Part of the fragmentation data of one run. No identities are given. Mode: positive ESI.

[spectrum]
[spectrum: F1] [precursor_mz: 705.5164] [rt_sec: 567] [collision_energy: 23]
705.5093 <3>
686.0503 <3>
647.5591 <44>
308.2956 <2>
280.2630 <4>
202.0778 <12>
184.0736 <16>
152.8444 <2>
105.8911 <3>
80.9479 <100>

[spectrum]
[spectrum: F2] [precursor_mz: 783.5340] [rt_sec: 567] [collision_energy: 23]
724.4955 <31>
715.5329 <77>
707.7988 <16>
647.5590 <100>
451.8081 <19>
443.2227 <54>
184.0736 <71>
154.8777 <18>
102.1277 <88>
84.9398 <18>

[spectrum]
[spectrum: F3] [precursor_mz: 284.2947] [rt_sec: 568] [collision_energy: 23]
284.2945 <100>

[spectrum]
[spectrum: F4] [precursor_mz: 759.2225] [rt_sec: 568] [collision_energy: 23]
504.1083 <15>
430.0890 <16>
429.0888 <10>
416.0365 <10>
359.0284 <11>
300.0616 <18>
299.0611 <32>
281.0508 <15>
202.0773 <17>
184.0731 <100>

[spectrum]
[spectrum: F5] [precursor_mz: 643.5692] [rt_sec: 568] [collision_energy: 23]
608.5687 <100>
237.0287 <27>
138.0026 <29>
84.1067 <27>

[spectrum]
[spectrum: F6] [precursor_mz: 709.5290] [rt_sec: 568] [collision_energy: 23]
709.5250 <12>
685.5786 <2>
664.5267 <4>
663.5234 <100>
607.4977 <5>
517.9775 <2>
397.2636 <5>
379.2526 <3>
341.2367 <17>
323.2256 <16>

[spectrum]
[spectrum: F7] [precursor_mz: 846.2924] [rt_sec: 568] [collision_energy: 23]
661.6118 <15>
369.1220 <40>
299.0613 <18>
295.1031 <48>
239.0946 <47>
225.0426 <20>
221.0841 <37>
184.0731 <100>
167.0554 <8>
149.0449 <9>

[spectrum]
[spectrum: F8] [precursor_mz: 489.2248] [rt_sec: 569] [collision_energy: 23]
489.2254 <100>
451.3257 <1>
433.2505 <2>
377.1891 <3>
244.0703 <1>
221.9270 <2>
217.2320 <1>
213.7678 <1>
103.8552 <1>

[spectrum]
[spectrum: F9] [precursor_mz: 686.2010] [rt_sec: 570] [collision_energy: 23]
686.2007 <17>
431.0868 <100>
430.0887 <36>
429.0884 <54>
361.0264 <24>
360.0294 <24>
359.0284 <21>
357.0668 <35>
356.0705 <23>
355.0698 <43>

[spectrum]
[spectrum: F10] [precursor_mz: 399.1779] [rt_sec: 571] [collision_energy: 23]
399.1777 <100>
381.3543 <1>
380.3507 <1>
134.1175 <2>
116.1070 <1>

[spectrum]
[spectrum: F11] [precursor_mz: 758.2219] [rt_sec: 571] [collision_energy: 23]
503.1076 <46>
429.0887 <56>
415.0368 <38>
359.0284 <31>
355.0703 <32>
299.0615 <84>
281.0512 <25>
239.0949 <19>
202.0777 <24>
184.0732 <100>

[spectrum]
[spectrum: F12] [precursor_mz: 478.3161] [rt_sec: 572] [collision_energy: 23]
150.7490 <94>
134.5407 <86>
81.7941 <97>
73.2099 <90>
66.8506 <100>
56.4228 <90>
56.0014 <85>

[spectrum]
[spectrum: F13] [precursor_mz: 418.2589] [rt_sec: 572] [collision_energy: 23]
224.8291 <100>
211.9664 <94>
185.1661 <100>
149.9657 <97>
57.9806 <86>

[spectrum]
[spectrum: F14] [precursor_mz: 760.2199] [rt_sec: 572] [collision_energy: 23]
505.1047 <5>
504.1084 <3>
431.0861 <4>
417.0363 <4>
359.0295 <3>
301.0589 <5>
300.0630 <3>
299.0619 <8>
202.0776 <6>
184.0732 <100>

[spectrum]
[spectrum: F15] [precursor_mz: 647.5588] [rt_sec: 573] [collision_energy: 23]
647.5643 <100>
629.6429 <2>
617.6428 <1>
282.2784 <1>
279.2881 <1>
278.2837 <3>
265.2717 <4>
264.2685 <10>
252.2693 <1>
202.0770 <2>

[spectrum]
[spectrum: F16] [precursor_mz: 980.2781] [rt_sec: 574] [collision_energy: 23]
503.1074 <38>
429.0885 <100>
415.0362 <34>
359.0280 <47>
355.0697 <78>
299.0615 <96>
281.0518 <26>
239.0947 <43>
221.0850 <25>
202.0777 <30>

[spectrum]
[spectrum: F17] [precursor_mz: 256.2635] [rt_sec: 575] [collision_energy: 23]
256.2632 <100>
202.0780 <1>

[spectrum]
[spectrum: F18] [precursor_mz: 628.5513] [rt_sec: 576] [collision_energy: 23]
562.0077 <28>
497.4734 <30>
415.2548 <29>
264.2683 <74>
258.7763 <27>
245.2817 <31>
202.0778 <100>
138.0897 <28>
105.0050 <25>
74.0306 <26>

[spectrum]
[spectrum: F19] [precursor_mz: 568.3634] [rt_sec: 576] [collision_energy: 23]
405.1758 <29>
387.4135 <24>
351.7272 <23>
232.9635 <22>
220.9976 <24>
208.8164 <27>
202.0778 <100>
126.9446 <24>
65.9076 <26>

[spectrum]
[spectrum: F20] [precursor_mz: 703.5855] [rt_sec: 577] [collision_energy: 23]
703.5839 <100>
680.2285 <1>
631.7061 <1>
399.3919 <1>
287.2440 <1>
243.1150 <1>
202.0779 <2>
184.0732 <5>
158.9861 <1>

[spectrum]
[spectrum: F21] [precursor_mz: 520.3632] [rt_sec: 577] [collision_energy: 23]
202.0781 <100>
163.8956 <25>
110.1714 <20>
104.1716 <19>
99.3127 <19>
99.2775 <21>
86.5245 <18>
85.4198 <21>
76.2550 <20>

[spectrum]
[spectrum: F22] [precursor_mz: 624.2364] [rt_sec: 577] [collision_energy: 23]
542.7458 <32>
513.5251 <31>
512.3661 <34>
486.9673 <37>
482.6526 <35>
465.1223 <34>
325.6575 <31>
202.0779 <100>
200.1140 <35>
92.0167 <33>

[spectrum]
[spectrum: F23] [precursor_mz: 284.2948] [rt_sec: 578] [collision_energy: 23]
284.2945 <100>

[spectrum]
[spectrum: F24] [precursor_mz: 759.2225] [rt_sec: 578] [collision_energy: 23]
504.1076 <20>
430.0885 <25>
429.0890 <20>
415.0377 <12>
356.0715 <12>
355.0697 <16>
300.0622 <25>
299.0617 <42>
281.0508 <15>
184.0733 <100>

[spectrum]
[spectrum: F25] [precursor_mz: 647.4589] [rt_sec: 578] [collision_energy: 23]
647.4593 <100>
441.2914 <1>
264.2679 <1>

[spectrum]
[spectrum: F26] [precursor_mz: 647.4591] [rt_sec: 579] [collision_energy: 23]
647.4631 <100>
441.2902 <15>
285.0919 <14>
265.2720 <12>
115.8774 <13>
68.9706 <13>

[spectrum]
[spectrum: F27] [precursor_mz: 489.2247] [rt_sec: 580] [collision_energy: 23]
489.2256 <100>
441.6792 <2>
433.2520 <3>
377.1889 <3>
301.6692 <2>
220.0291 <1>
169.0966 <2>
68.9740 <2>
68.0870 <1>
54.9177 <1>

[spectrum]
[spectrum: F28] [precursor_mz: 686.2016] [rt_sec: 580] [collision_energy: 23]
432.0876 <100>
431.0872 <80>
430.0881 <48>
429.0894 <25>
361.0248 <39>
358.0673 <24>
357.0688 <43>
356.0692 <43>
229.8949 <20>
166.9045 <23>

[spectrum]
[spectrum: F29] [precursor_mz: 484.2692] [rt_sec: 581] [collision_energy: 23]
484.2748 <100>
467.3574 <16>
399.1776 <13>
327.2008 <14>
280.8685 <8>
202.0891 <17>
141.9780 <9>
133.0858 <11>
89.0597 <11>

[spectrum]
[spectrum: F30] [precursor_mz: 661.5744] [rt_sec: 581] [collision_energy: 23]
661.5736 <100>
653.3746 <3>
595.5557 <3>
380.3510 <4>
133.8808 <3>
86.0208 <3>
78.8832 <2>

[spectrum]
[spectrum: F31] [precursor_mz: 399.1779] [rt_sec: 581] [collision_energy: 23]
399.1776 <100>
381.3554 <1>
380.3521 <1>
253.9123 <1>
202.0891 <1>
134.1176 <2>
116.1070 <1>

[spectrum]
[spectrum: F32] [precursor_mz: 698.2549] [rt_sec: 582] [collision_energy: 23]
537.4874 <72>
509.4560 <100>
481.4246 <24>
453.3963 <12>
397.3317 <52>
369.1218 <11>
295.1029 <12>
239.0943 <14>
221.0848 <13>
102.1275 <30>

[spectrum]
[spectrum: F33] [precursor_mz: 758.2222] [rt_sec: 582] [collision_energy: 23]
503.1068 <65>
429.0887 <69>
415.0365 <43>
359.0285 <36>
355.0703 <54>
299.0616 <100>
281.0509 <48>
239.0947 <21>
221.0841 <22>
184.0734 <100>

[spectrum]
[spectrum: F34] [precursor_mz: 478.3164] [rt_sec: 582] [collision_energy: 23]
427.8651 <100>
271.1013 <86>
117.1016 <73>
76.8964 <85>
56.9154 <93>

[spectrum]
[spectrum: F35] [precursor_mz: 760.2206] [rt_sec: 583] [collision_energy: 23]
505.1038 <7>
431.0862 <7>
430.0914 <4>
429.0891 <4>
417.0332 <6>
355.0714 <4>
300.0624 <5>
299.0619 <11>
281.0518 <4>
184.0734 <100>

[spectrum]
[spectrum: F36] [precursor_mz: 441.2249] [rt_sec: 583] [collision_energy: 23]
441.2244 <100>
72.1056 <1>

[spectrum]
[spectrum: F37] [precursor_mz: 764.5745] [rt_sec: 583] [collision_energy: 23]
663.4532 <25>
607.3923 <12>
551.3311 <5>
471.3755 <4>
270.8113 <4>
202.0889 <6>
184.0732 <6>
167.0643 <3>
102.1277 <100>

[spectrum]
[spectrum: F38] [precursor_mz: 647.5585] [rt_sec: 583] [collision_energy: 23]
635.9449 <66>
441.2916 <100>
316.0458 <55>
202.0889 <89>
192.0129 <53>
184.9466 <50>
177.0529 <72>
112.1234 <54>
86.9307 <62>

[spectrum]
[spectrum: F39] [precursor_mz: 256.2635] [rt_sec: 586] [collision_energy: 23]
256.2631 <100>
256.1857 <1>

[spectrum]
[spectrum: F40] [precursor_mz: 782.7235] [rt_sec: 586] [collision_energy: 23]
723.4952 <21>
599.5014 <23>
476.3323 <8>
202.0660 <15>
184.0737 <30>
146.9814 <10>
102.1277 <100>

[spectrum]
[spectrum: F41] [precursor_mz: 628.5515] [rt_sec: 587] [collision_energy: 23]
415.2545 <100>
327.4043 <90>
85.0508 <88>

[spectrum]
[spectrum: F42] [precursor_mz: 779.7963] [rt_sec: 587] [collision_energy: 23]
609.5813 <50>
447.0622 <47>
318.2502 <47>
239.9260 <49>
202.0890 <100>
180.9526 <46>
90.0076 <50>

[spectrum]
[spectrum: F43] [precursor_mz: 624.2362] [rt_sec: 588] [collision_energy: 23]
563.5853 <67>
352.3257 <60>
239.0946 <100>
223.2688 <56>

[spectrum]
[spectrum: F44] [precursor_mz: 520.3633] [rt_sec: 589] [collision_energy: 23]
347.8859 <90>
303.9480 <82>
303.7251 <90>
275.9546 <87>
229.1346 <83>
135.1263 <88>
117.8343 <95>
78.8961 <100>

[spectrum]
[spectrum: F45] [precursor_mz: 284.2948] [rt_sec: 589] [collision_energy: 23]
284.2946 <100>

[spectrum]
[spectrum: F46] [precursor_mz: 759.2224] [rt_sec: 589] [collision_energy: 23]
504.1084 <32>
430.0893 <29>
429.0885 <16>
416.0349 <16>
415.0369 <15>
356.0705 <16>
300.0628 <22>
299.0613 <47>
281.0509 <18>
184.0733 <100>

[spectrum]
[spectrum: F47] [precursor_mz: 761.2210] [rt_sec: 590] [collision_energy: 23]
299.0615 <2>
185.0764 <6>
184.0732 <100>

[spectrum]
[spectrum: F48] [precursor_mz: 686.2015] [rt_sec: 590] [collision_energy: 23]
431.0866 <100>
430.0893 <41>
429.0886 <45>
361.0264 <28>
360.0284 <15>
359.0280 <26>
357.0677 <33>
356.0705 <15>
355.0699 <33>
264.2688 <19>

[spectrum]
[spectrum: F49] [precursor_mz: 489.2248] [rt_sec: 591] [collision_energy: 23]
489.2253 <100>
441.5226 <1>
433.2509 <3>
418.9953 <2>
400.9874 <2>
377.1869 <2>
350.4005 <1>
303.6970 <1>
106.0972 <2>
78.0016 <1>

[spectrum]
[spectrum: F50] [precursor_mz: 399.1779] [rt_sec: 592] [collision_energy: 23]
399.1776 <100>
381.3561 <1>
380.3514 <1>
260.1393 <1>
134.1174 <2>
116.1069 <1>
57.0698 <1>

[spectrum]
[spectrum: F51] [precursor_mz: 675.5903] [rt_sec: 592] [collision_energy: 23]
675.5931 <100>
516.2458 <1>
292.1951 <1>

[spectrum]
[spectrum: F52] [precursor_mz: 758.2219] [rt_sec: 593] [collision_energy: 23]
503.1070 <52>
429.0890 <51>
415.0364 <35>
359.0284 <31>
355.0696 <47>
299.0616 <100>
281.0508 <34>
239.0945 <16>
221.0847 <13>
184.0732 <100>

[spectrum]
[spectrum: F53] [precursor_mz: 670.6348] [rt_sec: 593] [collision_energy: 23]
509.4553 <100>
481.4259 <70>
465.4206 <12>
453.3934 <50>
425.3626 <24>
397.3328 <21>
369.3011 <26>
202.0890 <22>
179.8877 <13>
102.1276 <57>

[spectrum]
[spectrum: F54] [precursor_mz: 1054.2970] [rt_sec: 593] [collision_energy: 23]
430.0894 <17>
429.0885 <42>
415.0361 <23>
359.0280 <20>
356.0705 <39>
355.0699 <100>
299.0619 <47>
239.0948 <29>
225.0436 <16>
221.0843 <29>

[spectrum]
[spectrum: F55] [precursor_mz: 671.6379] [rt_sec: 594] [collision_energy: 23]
657.6062 <60>
510.4600 <100>
482.4300 <91>
426.3672 <46>
263.9775 <39>
201.1645 <42>
149.9943 <36>
117.1491 <35>
102.1278 <93>
102.1232 <37>

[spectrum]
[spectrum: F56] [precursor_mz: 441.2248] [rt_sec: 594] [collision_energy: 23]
441.2245 <100>
208.1554 <1>
184.0515 <1>
113.9164 <1>

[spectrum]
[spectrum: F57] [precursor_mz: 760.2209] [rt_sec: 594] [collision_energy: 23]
505.1065 <6>
431.0879 <6>
429.0896 <4>
417.0367 <4>
359.0295 <4>
357.0699 <4>
301.0588 <7>
300.0629 <6>
299.0615 <10>
184.0733 <100>

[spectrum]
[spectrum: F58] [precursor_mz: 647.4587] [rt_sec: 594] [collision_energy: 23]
647.4590 <100>
441.2936 <1>

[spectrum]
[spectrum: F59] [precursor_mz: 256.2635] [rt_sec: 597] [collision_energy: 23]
256.2632 <100>

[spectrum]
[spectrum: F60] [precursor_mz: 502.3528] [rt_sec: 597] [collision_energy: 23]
499.7849 <30>
415.0367 <74>
398.3058 <30>
390.7078 <35>
368.9308 <31>
319.6600 <35>
299.0619 <100>
281.0509 <38>
141.1142 <31>
62.0780 <31>

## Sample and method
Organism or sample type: Homo sapiens
Instrument: Thermo Orbitrap Exploris 240
Sample: strain: HFF-hTERT fibroblasts; material: cultured fibroblast cells; time: 48 hours post infection; treatment: mock infection; chromatography: Reversed phase; Phenomenex Kinetex C18 (100 x 2.1mm,2.6um); sample source: Primary human fibroblast cells (HFF)
Data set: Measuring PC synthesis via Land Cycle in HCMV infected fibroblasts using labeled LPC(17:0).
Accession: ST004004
